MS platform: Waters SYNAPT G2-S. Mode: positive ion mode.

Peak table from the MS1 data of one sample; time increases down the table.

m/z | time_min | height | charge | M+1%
185.8828 | 1.45 | 2.3e2 | - | -
184.9688 | 1.45 | 2.2e2 | - | -
107.9600 | 1.45 | 2.1e2 | - | -
303.8828 | 1.45 | 2.0e2 | - | -
412.7626 | 1.45 | 1.9e2 | - | -
329.9891 | 1.45 | 1.8e2 | - | -
116.9322 | 1.45 | 1.4e2 | - | -
173.9306 | 1.51 | 8.9e2 | - | -
305.9527 | 1.51 | 7.1e2 | - | -
114.9629 | 1.51 | 5.7e2 | - | -
237.9590 | 1.51 | 5.5e2 | - | -
101.9650 | 1.51 | 4.2e2 | - | -
211.9624 | 1.51 | 3.9e2 | - | -
137.9646 | 1.51 | 3.2e2 | - | -
263.9051 | 1.51 | 2.4e2 | - | -
274.8642 | 1.51 | 2.2e2 | - | -
280.8686 | 1.51 | 2.0e2 | - | -
221.1150 | 1.51 | 1.9e2 | - | -
143.9816 | 1.51 | 1.9e2 | - | -
297.8324 | 1.51 | 1.8e2 | - | -
396.7936 | 1.51 | 1.5e2 | - | -
196.9215 | 1.51 | 1.2e2 | - | -
219.9365 | 1.57 | 8.8e2 | - | -
193.9318 | 1.57 | 6.4e2 | - | -
229.1413 | 1.57 | 4.5e2 | - | -
210.9658 | 1.57 | 3.9e2 | - | -
255.8791 | 1.57 | 3.7e2 | - | -
407.8232 | 1.57 | 3.1e2 | - | -
193.9416 | 1.57 | 2.4e2 | - | -
275.8870 | 1.57 | 2.1e2 | - | -
112.9794 | 1.57 | 1.7e2 | - | -
414.2693 | 1.64 | 5.4e2 | - | -
411.7562 | 1.64 | 4.7e2 | - | -
218.9261 | 1.64 | 4.4e2 | - | -
250.9915 | 1.64 | 4.3e2 | - | -
296.9078 | 1.64 | 2.6e2 | - | -
207.9701 | 1.64 | 2.5e2 | - | -
131.9854 | 1.64 | 2.5e2 | - | -
389.8135 | 1.64 | 2.3e2 | - | -
105.9632 | 1.64 | 2.3e2 | - | -
159.9574 | 1.64 | 2.1e2 | - | -
194.9392 | 1.64 | 2.0e2 | - | -
132.9040 | 1.64 | 1.9e2 | - | -
392.8168 | 1.64 | 1.8e2 | - | -
170.9788 | 1.64 | 1.6e2 | - | -
375.8505 | 1.64 | 1.4e2 | - | -
216.9422 | 1.70 | 4.5e2 | - | -
178.9101 | 1.70 | 4.3e2 | - | -
260.8875 | 1.70 | 1.8e2 | - | -
194.1180 | 1.78 | 1.9e3 | - | -
142.9612 | 1.78 | 8.0e2 | - | -
287.9214 | 1.78 | 3.1e2 | - | -
210.1119 | 1.78 | 2.2e2 | - | -
373.8143 | 1.78 | 2.0e2 | - | -
185.9616 | 1.78 | 1.7e2 | - | -
366.1086 | 1.78 | 1.6e2 | - | -
178.1234 | 1.84 | 5.3e2 | - | -
411.7598 | 1.84 | 3.2e2 | - | -
385.8379 | 1.84 | 3.1e2 | - | -
234.8642 | 1.84 | 2.6e2 | - | -
296.9036 | 1.84 | 1.6e2 | - | -
166.0859 | 1.92 | 1.7e3 | - | -
103.0549 | 1.92 | 1.6e3 | - | -
269.9117 | 1.92 | 1.2e3 | - | -
223.0950 | 1.92 | 1.0e3 | - | -
172.8621 | 1.92 | 1.7e2 | - | -
329.8442 | 1.92 | 1.3e2 | - | -
169.0191 | 1.97 | 1.2e3 | - | -
143.0383 | 1.97 | 1.1e3 | - | -
205.0161 | 1.97 | 9.6e2 | - | -
365.1042 | 1.97 | 5.5e2 | - | -
223.9805 | 1.97 | 5.4e2 | - | -
251.9028 | 1.97 | 4.7e2 | - | -
173.0676 | 1.97 | 4.4e2 | - | -
458.9006 | 1.97 | 3.8e2 | - | -
158.9608 | 1.97 | 3.1e2 | - | -
142.9876 | 1.97 | 2.0e2 | - | -
173.0803 | 2.03 | 1.6e3 | - | -
133.0864 | 2.03 | 1.3e3 | - | -
177.1128 | 2.03 | 1.1e3 | - | -
114.0923 | 2.03 | 5.9e2 | - | -
144.0810 | 2.11 | 3.4e3 | - | -
118.0655 | 2.11 | 3.0e3 | - | -
157.0835 | 2.11 | 2.5e3 | - | -
213.1100 | 2.11 | 2.4e3 | - | -
371.2268 | 2.11 | 2.2e3 | - | -
239.0884 | 2.11 | 1.3e3 | - | -
201.0734 | 2.11 | 9.5e2 | - | -
130.0654 | 2.11 | 7.0e2 | - | -
319.1732 | 2.11 | 5.4e2 | - | -
215.0897 | 2.11 | 4.0e2 | - | -
195.1000 | 2.11 | 3.9e2 | - | -
140.9868 | 2.11 | 2.2e2 | - | -
127.9750 | 2.11 | 1.5e2 | - | -
225.1102 | 2.17 | 3.4e3 | 1 | 9
197.1291 | 2.17 | 1.8e3 | - | -
251.1266 | 2.17 | 9.4e2 | - | -
132.1017 | 2.17 | 8.2e2 | - | -
231.1206 | 2.17 | 7.2e2 | - | -
201.1103 | 2.17 | 6.7e2 | - | -
365.1094 | 2.17 | 5.0e2 | - | -
263.1397 | 2.17 | 2.2e2 | - | -
169.9325 | 2.17 | 2.0e2 | - | -
225.9111 | 2.17 | 1.5e2 | - | -
275.1474 | 2.25 | 2.0e3 | - | -
171.0994 | 2.25 | 1.2e3 | - | -
303.1431 | 2.25 | 8.8e2 | - | -
222.9582 | 2.25 | 5.9e2 | - | -
282.2217 | 2.25 | 3.5e2 | - | -
152.9218 | 2.25 | 2.6e2 | - | -
333.1884 | 2.31 | 2.1e3 | - | -
245.1367 | 2.31 | 1.5e3 | - | -
391.1955 | 2.31 | 6.8e2 | - | -
136.9315 | 2.31 | 4.4e2 | - | -
247.8899 | 2.31 | 4.3e2 | - | -
682.3435 | 2.31 | 4.3e2 | - | -
235.0929 | 2.31 | 3.4e2 | - | -
291.8586 | 2.31 | 3.2e2 | - | -
197.9073 | 2.31 | 3.2e2 | - | -
258.8881 | 2.31 | 2.6e2 | - | -
341.1216 | 2.31 | 1.9e2 | - | -
257.0994 | 2.38 | 2.7e3 | - | -
503.3052 | 2.38 | 1.8e3 | - | -
217.1050 | 2.38 | 1.2e3 | - | -
253.1045 | 2.38 | 1.0e3 | - | -
407.2249 | 2.38 | 8.3e2 | - | -
227.1279 | 2.38 | 7.0e2 | - | -
650.8273 | 2.38 | 6.5e2 | - | -
259.1159 | 2.38 | 6.1e2 | - | -
211.0944 | 2.38 | 4.1e2 | - | -
367.8299 | 2.38 | 2.5e2 | - | -
110.9765 | 2.38 | 1.5e2 | - | -
296.1517 | 2.44 | 1.7e3 | - | -
547.3296 | 2.44 | 5.9e2 | - | -
287.9190 | 2.44 | 4.7e2 | - | -
111.0439 | 2.44 | 3.6e2 | - | -
283.1161 | 2.44 | 3.5e2 | - | -
193.0843 | 2.44 | 2.6e2 | - | -
285.8812 | 2.44 | 2.4e2 | - | -
289.1622 | 2.50 | 2.4e3 | 1 | 20
428.1888 | 2.50 | 1.8e3 | - | -
187.0963 | 2.50 | 1.5e3 | - | -
363.1986 | 2.50 | 8.1e2 | - | -
271.1141 | 2.50 | 7.9e2 | - | -
570.3075 | 2.50 | 4.0e2 | - | -
177.9025 | 2.50 | 3.8e2 | - | -
210.9301 | 2.50 | 2.2e2 | - | -
285.1308 | 2.58 | 3.8e3 | - | -
123.0811 | 2.58 | 2.2e3 | - | -
318.1648 | 2.58 | 2.2e3 | - | -
188.0738 | 2.58 | 1.9e3 | - | -
225.0440 | 2.58 | 1.6e3 | - | -
421.2404 | 2.58 | 1.4e3 | - | -
258.0183 | 2.58 | 1.3e3 | - | -
251.1260 | 2.58 | 1.1e3 | - | -
169.0868 | 2.58 | 9.9e2 | - | -
241.0157 | 2.58 | 7.9e2 | - | -
317.9842 | 2.58 | 7.8e2 | - | -
267.1195 | 2.58 | 6.5e2 | - | -
243.0161 | 2.58 | 6.1e2 | - | -
151.0770 | 2.58 | 4.9e2 | - | -
249.1121 | 2.58 | 4.3e2 | - | -
336.9993 | 2.58 | 4.0e2 | - | -
194.0036 | 2.58 | 3.8e2 | - | -
101.9646 | 2.58 | 3.0e2 | - | -
168.9169 | 2.58 | 2.4e2 | - | -
149.9549 | 2.58 | 2.3e2 | - | -
220.9257 | 2.58 | 1.9e2 | - | -
267.1215 | 2.64 | 7.1e2 | - | -
435.2196 | 2.64 | 5.0e2 | - | -
327.0731 | 2.64 | 3.7e2 | - | -
275.8883 | 2.64 | 3.2e2 | - | -
250.9570 | 2.64 | 2.8e2 | - | -
314.9941 | 2.64 | 2.8e2 | - | -
165.9218 | 2.64 | 2.2e2 | - | -
193.9481 | 2.64 | 1.9e2 | - | -
211.9255 | 2.64 | 1.7e2 | - | -
755.3621 | 2.72 | 8.6e2 | - | -
259.1517 | 2.72 | 8.2e2 | - | -
138.9900 | 2.72 | 7.3e2 | - | -
210.1114 | 2.72 | 6.5e2 | - | -
682.3372 | 2.72 | 6.1e2 | - | -
213.8899 | 2.72 | 4.3e2 | - | -
279.8662 | 2.72 | 4.3e2 | - | -
207.0993 | 2.72 | 3.8e2 | - | -
113.9400 | 2.72 | 3.2e2 | - | -
230.8897 | 2.72 | 3.1e2 | - | -
225.9118 | 2.72 | 2.6e2 | - | -
192.9376 | 2.72 | 2.5e2 | - | -
755.1270 | 2.72 | 2.3e2 | - | -
225.1105 | 2.77 | 2.1e3 | - | -
653.6628 | 2.77 | 1.7e3 | - | -
499.1897 | 2.77 | 1.4e3 | - | -
272.0336 | 2.77 | 1.3e3 | - | -
271.1170 | 2.77 | 8.9e2 | - | -
102.0134 | 2.77 | 7.8e2 | - | -
139.0071 | 2.77 | 5.5e2 | - | -
201.8872 | 2.77 | 4.3e2 | - | -
243.9004 | 2.77 | 2.9e2 | - | -
234.9410 | 2.77 | 2.1e2 | - | -
391.2300 | 2.85 | 1.5e3 | - | -
377.2154 | 2.85 | 1.3e3 | - | -
266.9151 | 2.85 | 6.5e2 | - | -
211.1447 | 2.85 | 4.6e2 | - | -
381.0814 | 2.85 | 4.0e2 | - | -
308.8676 | 2.85 | 2.8e2 | - | -
220.9334 | 2.85 | 2.8e2 | - | -
367.8259 | 2.85 | 2.8e2 | - | -
307.1516 | 2.85 | 2.6e2 | - | -
258.8896 | 2.85 | 2.1e2 | - | -
178.1230 | 2.85 | 1.7e2 | - | -
248.9069 | 2.85 | 1.7e2 | - | -
303.1777 | 2.91 | 9.9e2 | - | -
362.1899 | 2.91 | 6.0e2 | - | -
243.8855 | 2.91 | 3.7e2 | - | -
143.9595 | 2.91 | 3.5e2 | - | -
458.9028 | 2.91 | 3.0e2 | - | -
239.0889 | 2.97 | 3.5e3 | - | -
142.9664 | 2.97 | 1.1e3 | - | -
279.0934 | 2.97 | 7.9e2 | - | -
116.9768 | 2.97 | 4.8e2 | - | -
251.8987 | 2.97 | 3.6e2 | - | -
209.1153 | 2.97 | 3.5e2 | - | -
250.9523 | 2.97 | 3.0e2 | - | -
192.9203 | 2.97 | 2.7e2 | - | -
295.8727 | 2.97 | 2.5e2 | - | -
142.9906 | 2.97 | 2.2e2 | - | -
141.0716 | 2.97 | 1.5e2 | - | -
201.1115 | 3.05 | 2.2e3 | - | -
260.1857 | 3.05 | 1.7e3 | - | -
435.2523 | 3.05 | 1.1e3 | - | -
125.0599 | 3.05 | 6.4e2 | - | -
251.9056 | 3.05 | 3.3e2 | - | -
170.0032 | 3.05 | 3.2e2 | - | -
127.9796 | 3.05 | 2.7e2 | - | -
255.8805 | 3.05 | 2.6e2 | - | -
128.9712 | 3.05 | 2.3e2 | - | -
149.9258 | 3.05 | 2.2e2 | - | -
207.9847 | 3.05 | 2.2e2 | - | -
179.0664 | 3.05 | 2.0e2 | - | -
348.8859 | 3.05 | 1.9e2 | - | -
329.8471 | 3.05 | 1.4e2 | - | -
117.9352 | 3.10 | 1.6e3 | - | -
135.0443 | 3.10 | 4.0e2 | - | -
291.8581 | 3.10 | 3.6e2 | - | -
215.8896 | 3.10 | 3.5e2 | - | -
127.9705 | 3.10 | 2.5e2 | - | -
100.9329 | 3.10 | 1.9e2 | - | -
411.7585 | 3.10 | 1.6e2 | - | -
273.8553 | 3.10 | 1.5e2 | - | -
273.1675 | 3.18 | 1.8e3 | - | -
255.1218 | 3.18 | 6.0e2 | - | -
210.1141 | 3.18 | 2.3e2 | - | -
339.8333 | 3.18 | 2.1e2 | - | -
125.9723 | 3.18 | 1.9e2 | - | -
381.2257 | 3.18 | 1.8e2 | - | -
347.2034 | 3.24 | 1.4e3 | - | -
243.1197 | 3.24 | 7.2e2 | - | -
120.0813 | 3.24 | 6.1e2 | - | -
192.9309 | 3.24 | 5.4e2 | - | -
242.8911 | 3.24 | 4.0e2 | - | -
246.8922 | 3.24 | 3.7e2 | - | -
261.1296 | 3.24 | 2.5e2 | - | -
181.0197 | 3.24 | 2.0e2 | - | -
113.9768 | 3.24 | 1.4e2 | - | -
309.9372 | 3.32 | 1.6e3 | - | -
125.9864 | 3.32 | 7.2e2 | - | -
755.6139 | 3.32 | 6.8e2 | - | -
156.0426 | 3.32 | 6.7e2 | - | -
267.1209 | 3.32 | 6.5e2 | - | -
755.8740 | 3.32 | 6.0e2 | - | -
140.9939 | 3.32 | 3.7e2 | - | -
381.0755 | 3.32 | 3.4e2 | - | -
144.9822 | 3.32 | 3.0e2 | - | -
230.1447 | 3.32 | 2.8e2 | - | -
105.9631 | 3.32 | 2.6e2 | - | -
273.8912 | 3.32 | 1.8e2 | - | -
217.8841 | 3.32 | 1.6e2 | - | -
157.8904 | 3.32 | 1.5e2 | - | -
328.8778 | 3.32 | 1.5e2 | - | -
479.2820 | 3.38 | 9.5e2 | - | -
285.1283 | 3.38 | 6.4e2 | - | -
550.1854 | 3.38 | 5.5e2 | - | -
166.9598 | 3.38 | 4.3e2 | - | -
439.1698 | 3.38 | 3.8e2 | - | -
189.0890 | 3.38 | 3.3e2 | - | -
182.9617 | 3.38 | 3.2e2 | - | -
270.9187 | 3.38 | 2.4e2 | - | -
145.9305 | 3.38 | 2.0e2 | - | -
167.1056 | 3.38 | 1.7e2 | - | -
225.1138 | 3.38 | 1.6e2 | - | -
215.9775 | 3.38 | 1.6e2 | - | -
190.9550 | 3.38 | 1.6e2 | - | -
201.9270 | 3.38 | 1.4e2 | - | -
499.1910 | 3.43 | 1.1e3 | - | -
152.9864 | 3.43 | 9.6e2 | - | -
246.8954 | 3.43 | 5.6e2 | - | -
465.2657 | 3.43 | 4.9e2 | - | -
361.1838 | 3.43 | 4.0e2 | - | -
287.9228 | 3.43 | 3.8e2 | - | -
288.9186 | 3.43 | 3.0e2 | - | -
188.0204 | 3.43 | 2.9e2 | - | -
263.9054 | 3.43 | 2.7e2 | - | -
258.8850 | 3.43 | 2.2e2 | - | -
108.9615 | 3.43 | 2.0e2 | - | -
261.9112 | 3.43 | 1.6e2 | - | -
212.8826 | 3.43 | 1.6e2 | - | -
299.1464 | 3.51 | 3.7e3 | - | -
239.0895 | 3.51 | 2.6e3 | - | -
130.0653 | 3.51 | 2.0e3 | - | -
188.0706 | 3.51 | 1.6e3 | - | -
118.0656 | 3.51 | 8.3e2 | - | -
146.0604 | 3.51 | 6.8e2 | - | -
291.8609 | 3.51 | 5.0e2 | - | -
285.1330 | 3.51 | 3.2e2 | - | -
221.0603 | 3.51 | 3.0e2 | - | -
219.8980 | 3.51 | 2.8e2 | - | -
193.9504 | 3.51 | 2.6e2 | - | -
247.8970 | 3.51 | 2.3e2 | - | -
182.9340 | 3.51 | 2.2e2 | - | -
429.2383 | 3.51 | 1.7e2 | - | -
229.1410 | 3.57 | 1.8e3 | - | -
184.8857 | 3.57 | 1.3e3 | - | -
391.2306 | 3.57 | 1.2e3 | - | -
262.8572 | 3.57 | 4.1e2 | - | -
243.9015 | 3.57 | 3.8e2 | - | -
252.8997 | 3.57 | 2.7e2 | - | -
236.1683 | 3.57 | 2.6e2 | - | -
288.8626 | 3.57 | 2.3e2 | - | -
307.1533 | 3.57 | 1.8e2 | - | -
755.3699 | 3.65 | 7.9e2 | - | -
193.9170 | 3.65 | 6.4e2 | - | -
251.9076 | 3.65 | 4.9e2 | - | -
523.3075 | 3.65 | 4.8e2 | - | -
206.9485 | 3.65 | 4.5e2 | - | -
168.9183 | 3.65 | 3.6e2 | - | -
216.9351 | 3.65 | 3.1e2 | - | -
285.8823 | 3.65 | 2.8e2 | - | -
295.8386 | 3.65 | 2.3e2 | - | -
297.8749 | 3.65 | 1.9e2 | - | -
220.9309 | 3.65 | 1.4e2 | - | -
247.8930 | 3.71 | 5.5e2 | - | -
307.8647 | 3.71 | 4.4e2 | - | -
375.8498 | 3.71 | 3.0e2 | - | -
121.9581 | 3.71 | 2.8e2 | - | -
210.9455 | 3.71 | 2.7e2 | - | -
211.9267 | 3.71 | 2.6e2 | - | -
228.8840 | 3.71 | 1.8e2 | - | -
208.9441 | 3.79 | 3.4e3 | - | -
223.0944 | 3.79 | 1.5e3 | - | -
219.9307 | 3.79 | 4.8e2 | - | -
119.0874 | 3.79 | 3.3e2 | - | -
308.8680 | 3.79 | 3.2e2 | - | -
389.8133 | 3.79 | 2.4e2 | - | -
207.9852 | 3.79 | 2.3e2 | - | -
287.9141 | 3.79 | 2.3e2 | - | -
189.9434 | 3.79 | 2.1e2 | - | -
220.9357 | 3.84 | 4.1e2 | - | -
242.8931 | 3.84 | 2.7e2 | - | -
127.9801 | 3.84 | 2.0e2 | - | -
221.1168 | 3.84 | 1.9e2 | - | -
116.9630 | 3.84 | 1.5e2 | - | -
250.9002 | 3.90 | 2.3e3 | - | -
257.1381 | 3.90 | 5.9e2 | - | -
317.1933 | 3.90 | 3.9e2 | - | -
273.8878 | 3.90 | 2.9e2 | - | -
647.8401 | 3.90 | 2.8e2 | - | -
313.8815 | 3.90 | 2.8e2 | - | -
311.9359 | 3.90 | 1.8e2 | - | -
213.9228 | 3.98 | 7.6e2 | - | -
435.2538 | 3.98 | 6.6e2 | - | -
331.8837 | 3.98 | 3.7e2 | - | -
367.8279 | 3.98 | 3.4e2 | - | -
152.9224 | 3.98 | 3.3e2 | - | -
567.3355 | 3.98 | 3.0e2 | - | -
248.9034 | 3.98 | 2.9e2 | - | -
193.9487 | 3.98 | 2.5e2 | - | -
335.8621 | 3.98 | 2.5e2 | - | -
210.1112 | 3.98 | 2.4e2 | - | -
172.8618 | 3.98 | 1.4e2 | - | -
435.2583 | 4.04 | 6.5e2 | - | -
209.9402 | 4.04 | 6.5e2 | - | -
101.9402 | 4.04 | 5.7e2 | - | -
124.9561 | 4.04 | 5.6e2 | - | -
237.9343 | 4.04 | 4.8e2 | - | -
210.9393 | 4.04 | 3.7e2 | - | -
282.2234 | 4.04 | 3.6e2 | - | -
108.9624 | 4.04 | 3.1e2 | - | -
258.8875 | 4.04 | 2.8e2 | - | -
292.8583 | 4.04 | 2.5e2 | - | -
101.9577 | 4.04 | 2.5e2 | - | -
255.8770 | 4.04 | 2.2e2 | - | -
235.0966 | 4.04 | 1.9e2 | - | -
402.8090 | 4.04 | 1.8e2 | - | -
139.9641 | 4.04 | 1.8e2 | - | -
156.9632 | 4.04 | 1.5e2 | - | -
237.9390 | 4.12 | 4.6e2 | - | -
288.9234 | 4.12 | 4.4e2 | - | -
193.9333 | 4.12 | 3.5e2 | - | -
216.9311 | 4.12 | 2.1e2 | - | -
